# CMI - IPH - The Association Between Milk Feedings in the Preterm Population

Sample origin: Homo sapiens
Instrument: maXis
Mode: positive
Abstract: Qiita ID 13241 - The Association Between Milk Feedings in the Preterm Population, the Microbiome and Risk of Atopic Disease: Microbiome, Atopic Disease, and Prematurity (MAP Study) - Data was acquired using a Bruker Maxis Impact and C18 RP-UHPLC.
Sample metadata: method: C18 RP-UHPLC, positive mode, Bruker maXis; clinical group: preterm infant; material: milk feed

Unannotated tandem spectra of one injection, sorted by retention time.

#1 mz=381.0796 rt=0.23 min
major (over 20%): [381.0791]
moderate (5 to 20%): [110.0716, 155.0923, 249.0971]
minor (up to 5%): [176.0805, 209.1385, 221.1047, 226.1173, 227.1070, 235.1173, 266.1220, 346.1492]

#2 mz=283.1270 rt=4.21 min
major (over 20%): [121.0395, 139.0498, 177.1026, 223.1089]
moderate (5 to 20%): [135.0558, 149.1088, 167.0499, 178.1019, 181.0644, 195.1096, 237.1249, 283.1302]
minor (up to 5%): [109.0403, 121.1033]

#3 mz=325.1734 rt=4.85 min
major (over 20%): [209.2007, 323.2677]
moderate (5 to 20%): [95.0868, 137.0586, 147.1176, 151.1238, 166.1468, 179.0685, 193.1223, 210.2073, 262.1410]
minor (up to 5%): [123.0818, 151.0735, 165.1307]

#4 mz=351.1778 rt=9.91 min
major (over 20%): [121.0612, 123.0419, 123.0800, 163.0728, 181.0814, 221.1125, 233.1145, 284.2958, 293.1327, 293.1715, 349.1589, 349.1995, 349.2349, 351.1771]

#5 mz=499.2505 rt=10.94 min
major (over 20%): [121.0632, 123.0419, 181.0836, 195.0993, 209.0773, 223.0967, 237.1088, 255.1189, 369.1899, 499.2490]
moderate (5 to 20%): [137.0565, 179.0680, 235.1310, 497.2327]
